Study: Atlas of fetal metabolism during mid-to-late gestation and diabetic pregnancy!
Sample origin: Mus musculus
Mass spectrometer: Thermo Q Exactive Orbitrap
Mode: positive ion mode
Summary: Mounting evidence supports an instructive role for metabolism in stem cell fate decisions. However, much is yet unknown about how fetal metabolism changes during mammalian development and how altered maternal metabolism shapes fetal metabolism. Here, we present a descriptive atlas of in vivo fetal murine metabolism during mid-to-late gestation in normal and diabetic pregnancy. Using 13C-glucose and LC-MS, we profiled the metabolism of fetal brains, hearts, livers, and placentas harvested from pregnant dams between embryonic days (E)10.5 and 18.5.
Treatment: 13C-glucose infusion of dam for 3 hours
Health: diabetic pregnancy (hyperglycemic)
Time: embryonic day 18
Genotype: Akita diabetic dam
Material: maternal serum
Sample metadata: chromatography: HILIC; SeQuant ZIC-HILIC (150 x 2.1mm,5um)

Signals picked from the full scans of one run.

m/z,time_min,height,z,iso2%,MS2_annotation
308.221,1.73,7.1e5,-,-,
482.323,1.73,6.9e5,-,-,
184.169,1.73,5.8e5,-,-,
255.158,1.73,5.8e5,-,-,
149.023,1.73,5.5e5,-,-,
228.159,1.73,5.1e5,-,-,
214.180,1.73,5.0e5,-,-,
300.289,1.73,4.9e5,-,-,
280.197,1.73,4.5e5,-,-,
105.070,1.73,4.4e5,-,-,
365.300,1.73,4.3e5,-,-,
288.252,1.73,4.2e5,-,-,
291.242,1.73,4.2e5,-,-,
496.338,1.78,3.7e7,1,6,LPC 16:0; C24H50NO7P [M+H]+
520.338,1.78,1.2e7,1,-,LPC 18:2; C26H50NO7P [M+H]+
163.132,1.78,7.5e6,1,-,
258.278,1.78,6.2e6,1,-,
476.305,1.78,5.3e6,1,-,
401.158,1.78,2.9e6,1,-,
180.159,1.78,2.2e6,-,-,
282.408,1.78,1.9e6,-,-,
564.357,1.78,1.7e6,1,-,
276.232,1.78,1.4e6,-,-,
330.263,1.78,1.3e6,1,-,
282.243,1.78,1.2e6,-,-,
454.291,1.78,1.1e6,-,-,
228.195,1.78,9.5e5,-,-,
109.101,1.78,8.9e5,-,-,
280.391,1.78,7.5e5,-,-,
563.915,1.78,7.5e5,-,-,
200.164,1.78,7.4e5,-,-,
307.237,1.78,7.0e5,-,-,
502.291,1.78,5.6e5,-,-,
171.101,1.78,5.3e5,-,-,
292.239,1.78,4.8e5,-,-,
198.148,1.78,4.6e5,-,-,
400.341,1.78,4.4e5,-,-,
230.247,1.83,1.4e7,1,-,
171.149,1.83,1.1e7,1,-,
432.279,1.83,7.1e6,1,-,
186.148,1.83,2.5e6,-,-,
212.164,1.83,1.8e6,-,-,
360.200,1.83,1.2e6,-,-,
244.190,1.83,8.5e5,-,-,
469.174,1.83,7.6e5,-,-,
494.323,1.83,6.4e5,-,-,
172.169,1.83,5.0e5,-,-,
450.174,1.83,4.6e5,-,-,
241.190,1.87,1.4e7,1,-,
344.227,1.87,1.3e7,1,-,
172.133,1.87,1.3e7,1,-,C9H18NO2+
388.253,1.87,1.0e7,-,-,
282.334,1.87,2.6e6,1,-,
363.215,1.87,1.1e6,1,-,
155.106,1.87,1.0e6,-,-,
280.318,1.87,1.0e6,-,-,
221.164,1.87,6.5e5,-,-,
224.164,1.87,6.3e5,-,-,
135.101,1.92,1.3e7,1,-,
300.200,1.92,1.3e7,1,59,
229.190,1.92,5.1e6,-,-,
190.143,1.92,2.9e6,-,-,
152.128,1.92,2.7e6,-,-,
221.169,1.92,2.3e6,2,-,
157.133,1.92,1.8e6,-,-,
170.153,1.92,1.4e6,-,-,
283.174,1.92,1.4e6,-,-,
158.117,1.92,9.9e5,-,-,
158.096,1.92,6.4e5,-,-,
327.200,1.92,6.0e5,-,-,
179.063,1.92,5.8e5,-,-,
347.220,1.92,5.1e5,-,-,
345.205,1.92,4.6e5,-,-,
292.211,1.92,4.1e5,-,-,
192.159,1.96,9.0e8,1,-,Triisopropanolamine; C9H21NO3 [M+H]+
174.148,1.96,8.5e6,1,-,C9H20NO2+
256.175,1.96,8.4e6,1,-,
239.148,1.96,5.4e6,-,-,
256.130,1.96,4.4e6,-,-,
88.075,1.96,2.9e6,-,-,
215.175,1.96,1.5e6,-,-,
218.155,1.96,7.4e5,-,-,
449.143,1.96,6.9e5,-,-,
193.091,1.96,6.3e5,-,-,
201.159,2.01,9.7e7,-,-,
184.133,2.01,6.6e6,-,-,C10H18NO2+
114.091,2.01,2.6e6,1,-,
160.133,2.01,1.9e6,-,-,C8H18NO2+
212.149,2.01,1.8e6,-,-,
156.138,2.01,1.7e6,-,-,
247.166,2.01,1.4e6,-,-,
185.128,2.01,9.1e5,-,-,
310.221,2.01,6.5e5,-,-,
200.145,2.06,6.0e6,1,11,
187.144,2.06,3.7e6,1,-,
192.231,2.06,1.6e6,-,-,
199.148,2.06,1.5e6,1,63,
192.090,2.06,1.4e6,-,-,
301.127,2.06,6.1e5,-,-,
206.138,2.06,4.9e5,-,-,
174.112,2.06,4.6e5,-,-,
171.112,2.11,1.5e6,-,-,C8H15N2O2+
395.362,2.11,1.3e6,1,-,
304.260,2.11,9.7e5,-,-,
327.336,2.11,7.4e5,-,-,
302.244,2.11,5.7e5,-,-,
146.117,2.16,4.5e5,-,-,C7H16NO2+
198.052,2.20,1.1e7,1,1,C5H13NO5P+
181.026,2.20,6.8e6,1,-,C5H10O5P+
151.096,2.20,3.3e6,-,-,
168.123,2.20,2.3e6,1,-,
462.296,2.20,9.0e5,1,-,
282.155,2.20,8.2e5,1,-,
158.081,2.20,7.4e5,1,-,
251.102,2.20,7.1e5,-,-,
222.052,2.20,4.8e5,-,-,
208.154,2.25,1.5e6,1,-,
173.128,2.30,7.6e5,1,-,
180.065,2.35,1.2e6,1,-,
247.107,2.40,9.2e5,1,-,
202.180,2.56,3.1e6,1,-,
282.325,2.56,4.8e5,-,-,
123.055,2.61,1.1e7,1,-,
153.065,2.70,6.7e6,1,-,C7H8N2O2 [M+H]+
288.191,2.70,1.1e6,1,-,
148.042,2.75,1.1e6,1,-,C5H10NO2S+
190.107,2.75,4.1e5,-,-,C8H16NO4+
162.058,2.75,4.0e5,-,-,
233.091,2.80,6.2e5,1,-,
250.093,2.80,5.1e5,-,-,
146.027,2.86,1.4e6,1,5,
144.065,2.91,6.9e5,-,-,
232.154,2.96,5.3e5,-,-,
281.294,3.11,4.1e5,-,-,
150.112,3.32,1.0e7,1,1,
206.081,3.32,1.7e6,1,-,Indolelactic acid; C11H11NO3 [M+H]+
134.060,3.53,2.8e6,1,-,
134.027,3.53,1.5e6,1,-,
220.117,3.53,6.7e5,1,-,
239.138,3.64,4.2e5,1,-,
218.138,3.75,8.0e5,1,6,
141.065,3.80,6.0e6,-,-,C6H9N2O2+
258.169,3.80,4.9e5,1,-,
210.133,3.80,4.6e5,-,-,
132.065,3.85,9.9e5,1,-,C5H10NO3+
166.072,3.85,7.4e5,1,-,
114.066,3.91,2.2e7,1,-,
227.124,3.91,5.0e5,1,-,C8H15N6O2+
141.065,4.01,8.4e6,1,1,C6H9N2O2+
158.117,4.01,6.5e6,1,-,
114.055,4.01,4.3e5,1,-,
166.086,4.07,3.7e7,1,-,C9H12NO2+
120.081,4.07,4.5e6,1,-,C8H10N+
208.117,4.07,2.0e6,1,-,C8H18NO5+
214.137,4.07,5.4e5,-,-,
377.173,4.07,4.1e5,1,-,
229.154,4.07,4.0e5,1,-,
162.076,4.18,6.1e5,-,-,
137.080,4.23,3.2e6,1,1,
154.107,4.23,1.0e6,1,-,
88.076,4.33,8.2e6,1,-,
137.045,4.38,2.9e6,1,-,
104.071,4.38,1.1e6,-,-,C4H10NO2+
112.051,4.38,9.6e5,1,-,
228.097,4.38,9.4e5,1,-,
132.084,4.38,4.3e5,-,-,
132.102,4.44,4.5e7,1,-,
144.101,4.44,1.8e7,1,-,C7H14NO2+
86.097,4.44,1.5e6,1,-,
145.105,4.44,1.4e6,1,-,
268.139,4.44,1.2e6,1,-,
234.076,4.44,5.6e5,-,-,
217.067,4.44,4.6e5,1,-,
209.091,4.49,1.2e6,1,-,Kynurenine; C10H12N2O3 [M+H]+
76.076,4.49,1.0e6,1,-,
132.061,4.49,4.1e5,-,-,
198.087,4.60,7.8e5,1,-,N-Acetylhistidine; C8H11N3O3 [M+H]+
204.122,4.66,4.4e7,1,1,C9H18NO4+
121.072,4.66,1.3e7,1,-,
210.123,4.71,5.3e5,-,-,
132.085,4.71,4.5e5,1,8,
118.071,4.76,7.1e5,-,-,
118.053,4.81,8.8e5,1,-,
202.118,4.81,5.4e5,1,55,
132.118,4.81,4.3e5,-,-,
212.139,4.86,1.6e6,1,-,
118.100,4.86,1.2e6,1,-,
118.052,4.86,9.8e5,1,-,
118.121,4.86,8.8e5,1,-,
195.112,4.86,6.2e5,1,-,
118.082,4.86,5.5e5,-,-,
320.180,4.86,5.3e5,1,16,
118.086,4.92,9.3e7,1,-,
248.148,4.97,2.2e6,1,2,CAR 4:0;O; C11H21NO5 [M+H]+
118.072,4.97,1.1e6,1,-,
118.119,4.97,8.3e5,1,-,
118.101,4.97,7.9e5,1,-,
118.091,4.97,5.8e5,-,-,
211.068,4.97,5.1e5,1,13,
118.090,4.97,4.9e5,-,-,
